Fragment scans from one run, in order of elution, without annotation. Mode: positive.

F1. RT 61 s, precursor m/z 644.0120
STRONG: m/z 644.0143
WEAK: m/z 116.9730, 136.0774, 314.9467, 413.9771, 438.2958, 490.8894, 602.0203

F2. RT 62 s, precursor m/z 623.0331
STRONG: m/z 393.9683, 475.9922, 477.9889, 540.0060, 558.0172, 623.0310
WEAK: m/z 331.9528, 413.9757, 415.9720, 455.9874

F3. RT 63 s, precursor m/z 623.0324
STRONG: m/z 393.9694, 475.9922, 477.9883, 540.0052, 558.0165, 623.0318
WEAK: m/z 331.9522, 413.9741, 415.9712, 455.9868

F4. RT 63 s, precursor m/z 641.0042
STRONG: m/z 602.0250, 603.0213
WEAK: m/z 300.9802, 311.9958, 327.0193, 353.0229, 540.0040, 582.0268, 622.0181, 640.9990

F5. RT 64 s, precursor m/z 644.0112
STRONG: m/z 602.0241, 644.0116
WEAK: m/z 229.8822, 371.9763, 475.9972, 479.9811, 538.0347, 638.9640, 639.9547, 640.9855

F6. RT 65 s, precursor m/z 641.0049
STRONG: m/z 602.0226, 603.0309
WEAK: m/z 214.9480, 248.9908, 278.8911, 325.2208, 379.9261, 395.9139, 460.0815, 540.0021

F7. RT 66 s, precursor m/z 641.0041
STRONG: m/z 602.0231
WEAK: m/z 263.0679, 537.9485, 540.0243, 541.9669, 562.0149, 582.0063, 603.0062, 603.0397, 622.0251

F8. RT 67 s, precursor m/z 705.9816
STRONG: m/z 602.0198, 644.0146, 705.9844
WEAK: m/z 561.9967, 603.0281, 617.9617, 643.9525, 645.0106, 657.9951, 703.9914

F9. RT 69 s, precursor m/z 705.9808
STRONG: m/z 602.0259, 644.0114, 705.9812
WEAK: m/z 324.0164, 451.9254, 582.0236, 603.0112, 637.9840, 645.0118, 646.0331

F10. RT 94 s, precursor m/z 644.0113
STRONG: m/z 602.0223, 644.0151
WEAK: m/z 168.0103, 455.9770, 540.0109, 541.9902, 562.0576, 582.0262, 603.0333, 637.9670

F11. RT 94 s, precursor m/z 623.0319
STRONG: m/z 393.9698, 475.9922, 477.9892, 540.0056, 558.0162, 623.0316
WEAK: m/z 413.9765, 415.9717, 455.9872, 541.0087

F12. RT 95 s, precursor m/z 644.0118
STRONG: m/z 602.0129, 603.0208, 644.0095
WEAK: m/z 300.0040, 311.9601, 518.0037, 520.0120, 540.0050, 604.0273, 617.9769

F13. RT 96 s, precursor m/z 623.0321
STRONG: m/z 393.9703, 475.9936, 477.9890, 540.0056, 558.0177, 623.0328
WEAK: m/z 331.9544, 413.9780, 415.9728, 455.9868

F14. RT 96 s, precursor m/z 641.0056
STRONG: m/z 601.9659, 602.0212, 603.0231
WEAK: m/z 388.9110, 415.9808, 518.0074, 540.0065, 550.9241, 562.0128, 618.1005

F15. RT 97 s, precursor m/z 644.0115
STRONG: m/z 602.0242, 644.0153
WEAK: m/z 329.9619, 391.1421, 455.9954, 511.0501, 538.0083, 582.0221, 603.0384, 641.0031

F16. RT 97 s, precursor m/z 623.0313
STRONG: m/z 393.9697, 475.9931, 477.9890, 540.0065, 558.0167, 623.0318
WEAK: m/z 413.9775, 415.9717, 455.9876, 541.0098

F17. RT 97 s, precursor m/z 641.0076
STRONG: m/z 602.0226, 603.0283
WEAK: m/z 335.1909, 348.0114, 457.9739, 470.8429, 518.0255, 582.0121, 596.0983, 641.0044

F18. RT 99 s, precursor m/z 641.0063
STRONG: m/z 602.0227
WEAK: m/z 260.0772, 426.9692, 435.9935, 477.9936, 540.0032, 563.9284, 582.0200, 603.0211, 622.0003

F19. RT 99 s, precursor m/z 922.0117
STRONG: m/z 922.0123
WEAK: m/z 139.0589, 142.9582, 229.9467, 262.9344, 333.9955, 384.9424, 530.0736, 622.0273, 644.0151

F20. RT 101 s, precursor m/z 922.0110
STRONG: m/z 922.0172
WEAK: m/z 261.0568, 562.9505, 602.0068, 622.0183, 623.0110, 644.0236, 714.0033, 727.0452, 789.9786

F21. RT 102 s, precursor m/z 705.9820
STRONG: m/z 602.0222, 644.0200, 705.9802
WEAK: m/z 168.0006, 582.0203, 603.0235, 645.0042, 665.9756, 685.9605, 686.0057

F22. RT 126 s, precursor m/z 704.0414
STRONG: m/z 602.0184, 644.0085
WEAK: m/z 256.0746, 436.8394, 443.9392, 455.9998, 621.1733, 622.0385, 645.0124, 685.9712

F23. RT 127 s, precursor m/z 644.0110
STRONG: m/z 602.0238, 644.0109
WEAK: m/z 455.9850, 457.9687, 517.9980, 561.9914, 582.0200, 603.0219, 637.9813, 640.9977

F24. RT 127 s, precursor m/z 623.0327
STRONG: m/z 393.9707, 475.9934, 477.9879, 540.0054, 558.0165, 623.0320
WEAK: m/z 413.9756, 415.9734, 455.9870, 541.0084

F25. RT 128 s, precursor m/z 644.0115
STRONG: m/z 602.0253, 644.0065
WEAK: m/z 256.0180, 352.9403, 393.9720, 458.9930, 541.9358, 582.0343, 603.0222, 637.9898

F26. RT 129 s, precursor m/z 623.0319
STRONG: m/z 393.9699, 455.9875, 475.9933, 477.9877, 540.0055, 558.0162, 623.0314
WEAK: m/z 413.9762, 415.9719, 541.0079

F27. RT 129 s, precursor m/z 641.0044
STRONG: m/z 602.0280, 603.0171
WEAK: m/z 112.0839, 455.9988, 518.0146, 522.9869, 540.0121, 601.8704, 604.0333, 640.9956

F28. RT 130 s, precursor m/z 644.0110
STRONG: m/z 602.0243, 644.0170
WEAK: m/z 140.0720, 352.9450, 359.9014, 393.9718, 520.0082, 538.0049, 603.0429, 637.9762

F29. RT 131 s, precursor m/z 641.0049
STRONG: m/z 602.0182
WEAK: m/z 202.8716, 518.0510, 524.5229, 529.7486, 582.0104, 603.0457, 604.0312, 641.0010

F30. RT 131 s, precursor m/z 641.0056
STRONG: m/z 602.0218, 603.0212, 641.0036
WEAK: m/z 435.9951, 436.3945, 519.0093, 562.0106, 582.0189, 602.1429, 622.0236

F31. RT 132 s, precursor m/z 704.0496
STRONG: m/z 602.0228, 644.0108, 645.0119
WEAK: m/z 178.0210, 338.0625, 361.8849, 373.9603, 582.0165, 603.0349, 622.0250

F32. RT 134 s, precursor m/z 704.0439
STRONG: m/z 602.0244, 644.0093
WEAK: m/z 103.0177, 279.0886, 328.9666, 582.0295, 601.9514, 643.9229, 645.0270, 665.9574

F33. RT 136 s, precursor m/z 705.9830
STRONG: m/z 602.0251, 644.0093, 645.0197, 705.9836
WEAK: m/z 582.0219, 603.0355, 614.7584, 622.0270, 644.0781, 685.9802

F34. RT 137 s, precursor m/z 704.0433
STRONG: m/z 602.0218, 644.0043
WEAK: m/z 207.0227, 320.8905, 481.0690, 582.0024, 643.9228, 645.0320, 665.9677, 685.9656

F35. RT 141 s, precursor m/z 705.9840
STRONG: m/z 602.0211, 644.0111
WEAK: m/z 301.0814, 371.0622, 581.0496, 582.0208, 617.9370, 622.0233, 644.9984, 705.9833

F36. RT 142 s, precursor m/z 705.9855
STRONG: m/z 602.0212, 644.0131, 705.9869
WEAK: m/z 141.9845, 170.0867, 513.9666, 623.0465, 646.0151, 669.1612, 685.9562

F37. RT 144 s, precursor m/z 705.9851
STRONG: m/z 602.0192, 644.0092
WEAK: m/z 335.1190, 356.1050, 582.0177, 604.0190, 622.0355, 643.9506, 645.0119, 685.9619

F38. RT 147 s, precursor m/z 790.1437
STRONG: m/z 169.1224, 644.0100
WEAK: m/z 170.0220, 170.1262, 185.1192, 259.0252, 539.9980, 623.0248, 645.0128, 646.0262

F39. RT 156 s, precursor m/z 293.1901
STRONG: m/z 123.1196, 202.1090
WEAK: m/z 102.0961, 124.1244, 145.0529, 155.1197, 203.1146, 219.0219, 228.1226, 235.1298

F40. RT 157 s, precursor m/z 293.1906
STRONG: m/z 102.0977, 123.1206, 145.0534, 202.1080
WEAK: m/z 103.1015, 202.0826, 203.1125, 204.1128, 237.1202, 284.1967

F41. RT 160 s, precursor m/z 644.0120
STRONG: m/z 602.0227, 644.0092
WEAK: m/z 518.0309, 538.0081, 542.0031, 562.0155, 582.0294, 583.0200, 603.0355, 639.9687

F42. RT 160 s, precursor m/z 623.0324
STRONG: m/z 475.9926, 477.9891, 540.0052, 558.0175, 623.0315
WEAK: m/z 393.9702, 413.9759, 415.9729, 455.9870, 541.0087

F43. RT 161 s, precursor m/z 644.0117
STRONG: m/z 602.0226, 644.0120
WEAK: m/z 289.9413, 518.0029, 562.0100, 581.9885, 582.0358, 601.9529, 603.0240, 639.9716

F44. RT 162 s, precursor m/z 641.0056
STRONG: m/z 602.0228
WEAK: m/z 121.0561, 359.8563, 539.0344, 582.0210, 601.9045, 603.0250, 604.0342, 622.0297, 640.9997

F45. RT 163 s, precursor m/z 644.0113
STRONG: m/z 582.0201, 602.0306, 644.0106
WEAK: m/z 104.1119, 207.9884, 461.2934, 500.0092, 542.0000, 601.9510, 603.0278

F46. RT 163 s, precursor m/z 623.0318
STRONG: m/z 477.9875, 540.0052, 558.0167, 623.0322
WEAK: m/z 393.9698, 413.9745, 415.9721, 455.9864, 475.9923, 541.0089

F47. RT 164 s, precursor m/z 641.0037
STRONG: m/z 602.0211
WEAK: m/z 221.1261, 283.1194, 519.0136, 582.0110, 603.0402, 625.9818, 630.9954, 637.9835, 641.0062

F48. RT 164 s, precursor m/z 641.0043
STRONG: m/z 602.0211
WEAK: m/z 254.9317, 319.0755, 329.0896, 518.0017, 538.0192, 540.0006, 603.0308, 637.9721, 641.0085

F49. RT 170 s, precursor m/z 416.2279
STRONG: m/z 159.0677, 202.1076, 216.1234
WEAK: m/z 99.0494, 115.0444, 123.1217, 145.0518, 217.1273, 242.1409, 416.2290

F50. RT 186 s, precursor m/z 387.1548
STRONG: m/z 123.0484, 150.0578, 151.0660, 152.0738, 193.0759, 206.0812, 269.0825, 328.1218
WEAK: m/z 192.0669, 286.1102

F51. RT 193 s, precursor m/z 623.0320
STRONG: m/z 393.9705, 475.9938, 477.9887, 540.0057, 558.0164, 623.0318
WEAK: m/z 331.9537, 413.9768, 415.9719, 455.9872

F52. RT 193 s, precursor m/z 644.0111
STRONG: m/z 602.0317, 644.0128
WEAK: m/z 218.1054, 455.9854, 518.0092, 540.0089, 562.0266, 583.0182, 603.0201, 604.0359

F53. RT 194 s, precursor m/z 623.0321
STRONG: m/z 393.9708, 455.9861, 475.9923, 477.9894, 540.0054, 558.0171, 623.0316
WEAK: m/z 413.9769, 415.9709, 541.0089

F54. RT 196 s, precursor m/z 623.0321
STRONG: m/z 393.9702, 455.9866, 475.9919, 477.9883, 540.0056, 558.0159, 623.0323
WEAK: m/z 331.9539, 413.9770, 415.9727

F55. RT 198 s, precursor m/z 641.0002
STRONG: m/z 602.0292
WEAK: m/z 147.0807, 203.0647, 233.0672, 371.9666, 400.1177, 540.0052, 551.1903, 583.0023, 603.0079

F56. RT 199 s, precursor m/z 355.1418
STRONG: m/z 207.0918, 233.0693, 251.0789
WEAK: m/z 171.0715, 189.0822, 197.0504, 205.0745, 208.0900, 215.0594, 234.0732

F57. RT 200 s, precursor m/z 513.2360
STRONG: m/z 233.0704, 251.0809, 355.1421, 373.1521
WEAK: m/z 197.0491, 207.0918, 215.0595, 234.0732, 374.1539

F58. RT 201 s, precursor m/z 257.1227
STRONG: m/z 141.0932, 233.0698, 251.0815
WEAK: m/z 95.0922, 145.0537, 189.0810, 197.0511, 202.1114, 207.0896, 215.0597

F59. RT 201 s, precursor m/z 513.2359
STRONG: m/z 233.0708, 251.0786
WEAK: m/z 197.0464, 207.0924, 215.0579, 234.0754, 355.1425, 373.1518, 374.1629

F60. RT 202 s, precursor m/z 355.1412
STRONG: m/z 123.1212, 202.1069, 207.0926, 216.1276, 233.0699, 251.0832
WEAK: m/z 145.0527, 159.0705, 189.0803, 215.0628

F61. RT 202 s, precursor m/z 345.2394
STRONG: m/z 114.1326, 115.1351, 233.1670
WEAK: m/z 114.0939, 120.0830, 175.1202, 185.1073, 261.1603, 271.1771, 288.2031

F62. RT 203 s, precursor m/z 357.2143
STRONG: m/z 159.0663, 202.1109, 216.1244, 233.0696
WEAK: m/z 123.1153, 140.1474, 217.1224, 245.1510, 251.0793, 324.2204

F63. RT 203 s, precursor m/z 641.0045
STRONG: m/z 602.0207
WEAK: m/z 108.0967, 253.0858, 379.0876, 389.0475, 538.0076, 540.0062, 603.0239, 622.0215, 641.0052

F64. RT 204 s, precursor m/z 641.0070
STRONG: m/z 602.0260
WEAK: m/z 262.1380, 393.9810, 413.2529, 455.9636, 540.0027, 562.0280, 582.0038, 603.0223, 622.0372

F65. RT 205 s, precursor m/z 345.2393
STRONG: m/z 114.1320, 233.1658
WEAK: m/z 115.1339, 120.0833, 175.1228, 185.1042, 261.1571, 271.1765, 288.2043

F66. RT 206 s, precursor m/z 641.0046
STRONG: m/z 602.0268
WEAK: m/z 270.0052, 297.0602, 317.0810, 461.9814, 540.0397, 541.0135, 562.0148, 582.0190, 603.0284

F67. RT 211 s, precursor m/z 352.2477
STRONG: m/z 100.1156, 114.1331, 120.0847, 175.1192, 192.1016, 233.1653
WEAK: m/z 115.1350, 185.1047, 261.1563, 302.2220

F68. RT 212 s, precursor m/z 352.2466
STRONG: m/z 100.1174, 114.1321, 233.1660
WEAK: m/z 115.1360, 120.0845, 175.1211, 185.1038, 261.1635, 285.1933, 302.2171

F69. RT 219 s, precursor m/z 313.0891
STRONG: m/z 99.0491, 132.9894, 145.1024, 150.9045, 159.0677, 198.0989, 228.0996, 243.0919, 268.0978, 276.1625

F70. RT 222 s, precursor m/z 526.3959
STRONG: m/z 215.1764
WEAK: m/z 118.1273, 137.0637, 199.1794, 216.1713, 222.0434, 227.1764, 241.0677, 294.2230, 314.2371

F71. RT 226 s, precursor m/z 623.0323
STRONG: m/z 475.9934, 477.9894, 540.0063, 558.0167, 623.0333
WEAK: m/z 393.9702, 413.9752, 415.9717, 455.9886, 541.0091

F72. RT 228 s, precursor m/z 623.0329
STRONG: m/z 393.9695, 475.9932, 477.9891, 540.0057, 558.0154, 623.0323
WEAK: m/z 413.9754, 415.9723, 455.9863, 541.0075

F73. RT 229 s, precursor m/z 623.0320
STRONG: m/z 393.9710, 475.9933, 477.9893, 540.0062, 558.0160, 623.0320
WEAK: m/z 413.9750, 415.9724, 455.9877, 541.0070

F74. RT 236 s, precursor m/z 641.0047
STRONG: m/z 602.0179, 603.0320
WEAK: m/z 352.9020, 468.7664, 499.9838, 558.1598, 582.0181, 604.0019, 631.0488, 641.0031

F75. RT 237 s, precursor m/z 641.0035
STRONG: m/z 602.0263, 603.0208, 641.0057
WEAK: m/z 170.0249, 179.1108, 360.9956, 393.9663, 428.9807, 601.9051, 622.0188

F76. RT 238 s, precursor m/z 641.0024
STRONG: m/z 562.0201, 602.0290, 603.0227, 641.0032
WEAK: m/z 280.9654, 286.1602, 331.9576, 509.9830, 519.9954, 540.0021

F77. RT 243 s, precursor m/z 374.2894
STRONG: m/z 144.1078, 177.1679, 195.1799, 297.2058, 374.2890
WEAK: m/z 171.0658, 196.1816, 255.1614, 261.0994, 331.9552

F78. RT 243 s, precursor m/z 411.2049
STRONG: m/z 261.1010
WEAK: m/z 179.0597, 225.0787, 231.0929, 243.0918, 262.1078, 263.1071

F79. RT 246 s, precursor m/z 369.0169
STRONG: m/z 109.1062, 165.1684, 183.1762, 229.1794
WEAK: m/z 95.0765, 100.9789, 144.1041, 263.0961, 264.0641, 269.9795

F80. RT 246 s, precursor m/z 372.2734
STRONG: m/z 95.0922, 109.1055, 144.1063, 165.1669, 183.1755, 372.2721
WEAK: m/z 123.1216, 195.1718, 229.1778, 297.2014

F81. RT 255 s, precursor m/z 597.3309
STRONG: m/z 261.1011, 411.2039
WEAK: m/z 225.0814, 243.0907, 262.1052, 279.1115, 412.2081, 429.2151, 430.2184

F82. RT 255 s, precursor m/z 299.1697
STRONG: m/z 141.1304, 261.1003
WEAK: m/z 169.1245, 189.0811, 207.0911, 219.0932, 225.0831, 243.0909, 262.1043, 279.1129

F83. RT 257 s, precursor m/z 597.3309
STRONG: m/z 261.1017, 411.2044
WEAK: m/z 225.0782, 231.0927, 243.0931, 262.0745, 262.1157, 279.1146, 412.2134, 429.2128

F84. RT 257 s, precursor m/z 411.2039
STRONG: m/z 261.0998
WEAK: m/z 189.0834, 201.0794, 207.0934, 219.0900, 225.0822, 243.0836, 262.1042, 279.1100, 280.1176

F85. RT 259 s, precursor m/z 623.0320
STRONG: m/z 393.9700, 455.9859, 475.9924, 477.9884, 540.0060, 558.0166, 623.0320
WEAK: m/z 413.9771, 415.9718, 541.0068

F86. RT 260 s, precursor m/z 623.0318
STRONG: m/z 393.9691, 475.9935, 477.9880, 540.0054, 558.0159, 623.0326
WEAK: m/z 331.9538, 413.9772, 415.9709, 455.9858

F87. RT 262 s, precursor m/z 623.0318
STRONG: m/z 393.9697, 475.9939, 477.9890, 540.0047, 558.0166, 623.0316
WEAK: m/z 331.9543, 413.9769, 415.9715, 455.9864

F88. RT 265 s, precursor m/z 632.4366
STRONG: m/z 100.1167, 241.1894, 247.1811, 275.1752, 388.2586, 501.3406
WEAK: m/z 213.1996, 276.1806, 354.2708, 467.3560

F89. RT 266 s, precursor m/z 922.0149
STRONG: m/z 922.0195
WEAK: m/z 296.9554, 305.1741, 305.2375, 408.9615, 487.0800, 623.0032, 789.9808, 836.9933, 920.4830

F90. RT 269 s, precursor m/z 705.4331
STRONG: m/z 100.1187, 247.1808, 275.1765, 276.1777, 388.2566, 389.2609, 501.3434, 502.3424
WEAK: m/z 210.1506, 644.0110

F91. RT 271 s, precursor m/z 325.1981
STRONG: m/z 325.1979
WEAK: m/z 163.0134, 165.0560, 166.0579, 225.0749, 235.1173, 261.1046, 307.1457, 307.1873, 308.1897

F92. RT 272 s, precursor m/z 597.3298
STRONG: m/z 261.1011, 279.1133, 429.2115
WEAK: m/z 225.0786, 235.1249, 243.0874, 262.0997, 411.2007, 412.2027, 430.2178

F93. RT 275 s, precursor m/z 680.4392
STRONG: m/z 114.1323, 289.1924, 402.2752, 515.3608
WEAK: m/z 210.1536, 261.1998, 290.1949, 357.2081, 403.2792, 516.3661

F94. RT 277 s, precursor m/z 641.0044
STRONG: m/z 602.0216, 603.0229, 641.0031
WEAK: m/z 99.0144, 267.0686, 317.1285, 338.0030, 513.1189, 547.3401, 582.0186

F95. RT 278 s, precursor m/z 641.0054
STRONG: m/z 602.0203
WEAK: m/z 332.9176, 338.2004, 377.1690, 383.2071, 499.1873, 541.9940, 582.0107, 622.0529, 639.1827

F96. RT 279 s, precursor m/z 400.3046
STRONG: m/z 95.0918, 109.1056, 123.1202, 144.1053, 193.1958, 211.2063, 400.3044
WEAK: m/z 97.1065, 137.1354, 257.2137

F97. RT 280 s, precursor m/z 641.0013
STRONG: m/z 602.0179
WEAK: m/z 425.9662, 451.5529, 518.0109, 520.9631, 547.1291, 558.0233, 582.0163, 603.0388, 641.0065

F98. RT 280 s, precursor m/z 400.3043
STRONG: m/z 109.1064, 144.1045, 193.1960, 211.2056, 400.3044
WEAK: m/z 95.0919, 123.1191, 137.1352, 194.2017, 212.2093

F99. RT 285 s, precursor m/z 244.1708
STRONG: m/z 159.0704, 244.1700
WEAK: m/z 160.0747, 172.0775, 173.0855, 186.0942

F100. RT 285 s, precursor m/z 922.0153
STRONG: m/z 922.0104
WEAK: m/z 140.0679, 273.1491, 305.1710, 312.9675, 463.2594, 513.0603, 547.9280, 644.0303, 677.9667

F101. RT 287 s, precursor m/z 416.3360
STRONG: m/z 237.2215, 339.2534, 416.3346
WEAK: m/z 97.1073, 111.0860, 111.1235, 135.1217, 144.1049, 163.1530, 219.2112

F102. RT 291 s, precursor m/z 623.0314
STRONG: m/z 393.9693, 455.9866, 475.9922, 477.9893, 540.0054, 558.0168, 623.0317
WEAK: m/z 413.9756, 415.9713, 541.0073

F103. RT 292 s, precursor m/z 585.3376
STRONG: m/z 216.1241, 371.2193
WEAK: m/z 123.1218, 159.0677, 203.1094, 217.1277, 372.2107, 558.0131, 585.3383

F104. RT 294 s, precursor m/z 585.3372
STRONG: m/z 216.1246
WEAK: m/z 123.1185, 159.0650, 217.1282, 324.2148, 371.2264, 372.2189, 557.9772, 558.0284, 585.3347

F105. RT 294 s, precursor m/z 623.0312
STRONG: m/z 393.9699, 475.9925, 477.9881, 540.0056, 558.0168, 623.0329
WEAK: m/z 331.9529, 413.9753, 415.9727, 455.9865

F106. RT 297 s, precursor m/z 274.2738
STRONG: m/z 274.2734
WEAK: m/z 105.0767, 106.0906, 107.0690, 113.0655, 133.1051, 202.0734, 212.2428, 256.2673, 257.2632

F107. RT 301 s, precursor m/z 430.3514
STRONG: m/z 353.2728, 430.3517
WEAK: m/z 111.1253, 144.1045, 149.1365, 204.0738, 233.2248, 257.0709, 283.1908, 354.2715

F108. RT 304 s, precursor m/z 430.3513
STRONG: m/z 353.2685, 430.3523
WEAK: m/z 97.1063, 144.1056, 153.1290, 233.2253, 251.2366, 269.1747, 283.1923, 354.2744

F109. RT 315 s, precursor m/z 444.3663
STRONG: m/z 367.2820, 444.3651
WEAK: m/z 144.1039, 153.1353, 191.1838, 247.2414, 265.2513, 269.1767, 283.1776, 368.2920

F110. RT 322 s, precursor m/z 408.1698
STRONG: m/z 121.0323, 149.0626, 259.0500, 315.1108
WEAK: m/z 150.0661, 167.0723, 217.0840, 287.0794, 297.1020, 316.1155

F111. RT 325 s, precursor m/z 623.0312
STRONG: m/z 393.9712, 455.9865, 475.9927, 477.9879, 540.0060, 558.0169, 623.0311
WEAK: m/z 331.9528, 413.9760, 415.9719

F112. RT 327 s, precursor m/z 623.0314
STRONG: m/z 393.9704, 477.9885, 540.0063, 558.0175, 623.0317
WEAK: m/z 331.9522, 413.9756, 415.9722, 455.9884, 475.9918

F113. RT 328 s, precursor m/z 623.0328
STRONG: m/z 283.0193, 393.9687, 477.9898, 540.0054, 558.0172, 623.0328
WEAK: m/z 413.9753, 415.9722, 455.9859, 475.9936

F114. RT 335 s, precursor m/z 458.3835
STRONG: m/z 458.3848
WEAK: m/z 97.1055, 144.1093, 149.1328, 177.1620, 195.1760, 279.2649, 381.3002, 399.3253, 401.3081

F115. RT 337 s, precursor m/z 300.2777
STRONG: m/z 140.1474, 209.1508, 282.2823, 298.3093
WEAK: m/z 123.1199, 141.1479, 235.1590, 275.2010, 282.3127, 298.3510

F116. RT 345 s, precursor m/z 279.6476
STRONG: m/z 125.0042, 181.0272, 184.0751, 216.9786, 240.1010
WEAK: m/z 104.1130, 149.0162, 185.0786, 241.1037, 244.0248

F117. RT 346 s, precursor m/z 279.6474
STRONG: m/z 184.0741, 240.1019
WEAK: m/z 125.0030, 147.0441, 149.0150, 181.0235, 190.9630, 198.9677, 202.1107, 216.9795

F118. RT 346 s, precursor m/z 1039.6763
STRONG: m/z 184.0750, 483.2445, 520.3417, 542.3251
WEAK: m/z 146.9842, 185.0851, 500.2864, 521.3470, 543.3239, 1039.6879

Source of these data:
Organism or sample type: Trachymyrmex septentrionalis
Mass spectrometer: impact
Preparation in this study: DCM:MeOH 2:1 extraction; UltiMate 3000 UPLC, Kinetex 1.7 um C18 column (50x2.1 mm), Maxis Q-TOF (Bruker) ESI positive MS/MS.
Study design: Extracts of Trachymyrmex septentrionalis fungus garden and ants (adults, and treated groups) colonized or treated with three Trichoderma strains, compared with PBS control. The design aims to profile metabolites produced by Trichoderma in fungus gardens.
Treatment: control (PBS)
Material: ant
Extract: dichloromethane-methanol 2:1
Dataset: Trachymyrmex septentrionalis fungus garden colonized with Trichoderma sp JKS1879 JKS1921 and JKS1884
